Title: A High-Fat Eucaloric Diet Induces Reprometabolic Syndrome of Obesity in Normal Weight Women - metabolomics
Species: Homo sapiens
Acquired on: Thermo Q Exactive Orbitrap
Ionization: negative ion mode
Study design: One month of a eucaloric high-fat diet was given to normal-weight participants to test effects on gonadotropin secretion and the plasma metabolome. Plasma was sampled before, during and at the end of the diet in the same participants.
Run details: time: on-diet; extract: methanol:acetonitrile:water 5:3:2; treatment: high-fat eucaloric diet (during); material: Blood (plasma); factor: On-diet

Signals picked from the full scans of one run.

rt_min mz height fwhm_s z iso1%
2.20 257.212 1.1e5 4 - -
2.20 507.369 8.7e4 10 - -
2.20 890.592 8.4e4 18 - -
2.20 793.549 5.6e4 4 - -
2.21 414.169 5.3e4 5 - -
2.21 587.239 4.9e4 7 - -
2.22 257.176 3.9e5 2 - -
2.22 816.578 2.5e5 25 - -
2.22 531.249 1.5e5 19 - -
2.22 315.254 1.2e5 4 - -
2.22 87.839 1.0e5 8 - -
2.22 406.308 1.0e5 11 - -
2.22 337.239 8.9e4 6 - -
2.22 728.552 8.7e4 20 - -
2.22 793.583 8.4e4 21 - -
2.22 87.951 5.2e4 2 - -
2.22 85.173 5.1e4 7 - -
2.22 241.181 4.1e5 7 1 19
2.22 850.561 3.9e5 21 - -
2.22 407.283 1.2e5 19 - -
2.22 343.268 7.9e4 18 - -
2.22 323.223 7.8e4 5 - -
2.22 223.028 5.0e4 2 - -
2.23 90.008 3.4e5 2 - -
2.23 100.998 2.6e5 1 - -
2.23 106.036 1.5e5 2 - -
2.23 299.223 9.7e4 3 - -
2.23 84.019 7.1e4 3 - -
2.23 129.029 6.5e4 2 - -
2.23 522.261 5.0e4 2 - -
2.23 94.028 9.7e4 6 - -
2.23 168.077 6.2e4 4 - -
2.24 239.126 1.5e5 2 - -
2.24 453.322 9.7e4 2 - -
2.24 866.585 8.7e4 15 - -
2.24 535.408 7.4e4 4 - -
2.24 112.039 6.5e4 5 - -
2.24 449.295 2.1e5 10 - -
2.24 413.166 2.1e5 16 - -
2.24 611.405 1.7e5 6 - -
2.24 501.435 1.6e5 2 - -
2.24 293.213 1.5e5 2 - -
2.24 477.344 1.5e5 2 - -
2.24 392.293 7.7e4 16 - -
2.24 122.032 7.2e4 6 - -
2.25 255.197 2.0e5 10 - -
2.25 237.150 1.7e5 2 - -
2.25 221.154 1.5e5 3 - -
2.25 267.197 8.5e4 7 - -
2.25 842.592 6.0e4 19 - -
2.26 876.577 8.5e4 20 - -
2.26 264.101 8.4e4 4 - -
2.26 244.200 6.2e4 4 - -
2.26 137.082 5.3e4 2 - -
2.26 84.021 5.3e4 3 - -
2.26 211.073 2.2e5 4 - -
2.26 222.078 9.7e4 3 - -
2.26 242.105 7.9e4 3 - -
2.27 72.992 7.0e4 5 - -
2.27 217.073 6.7e4 4 - -
2.27 135.038 6.3e4 3 - -
2.27 97.003 5.8e4 3 - -
2.28 271.228 4.0e5 4 1 22
2.28 405.305 2.8e5 14 - -
2.28 354.203 1.3e5 4 - -
2.28 139.061 7.8e4 4 - -
2.28 363.255 7.6e4 2 - -
2.28 122.054 6.3e4 3 - -
2.28 180.972 5.8e4 3 - -
2.28 426.188 2.9e5 17 - -
2.28 341.174 2.5e5 11 - -
2.28 431.318 1.6e5 3 - -
2.28 367.225 1.4e5 11 - -
2.28 343.171 9.4e4 10 - -
2.28 617.483 8.4e4 12 - -
2.28 129.975 8.0e4 18 - -
2.28 612.407 7.9e4 3 - -
2.28 222.125 5.6e4 4 - -
2.29 450.297 7.7e4 4 - -
2.29 467.321 5.1e4 2 - -
2.30 247.170 1.0e5 2 - -
2.30 429.301 8.9e4 1 - -
2.30 724.529 8.2e4 19 - -
2.30 177.041 7.3e4 5 - -
2.30 177.164 6.2e4 3 - -
2.30 159.938 5.6e4 4 - -
2.31 325.239 8.5e4 4 - -
2.31 387.294 6.8e4 3 - -
2.31 116.931 6.3e4 4 - -
2.31 647.206 5.2e4 2 - -
2.31 885.551 5.0e4 2 - -
2.31 345.283 4.5e4 2 - -
2.31 166.040 3.5e5 2 - -
2.31 149.008 1.8e5 2 - -
2.31 387.098 1.5e5 2 - -
2.31 433.103 1.2e5 2 - -
2.32 427.182 1.2e5 17 - -
2.32 126.030 6.1e4 5 - -
2.33 141.066 8.6e4 11 - -
2.33 116.931 6.6e4 5 - -
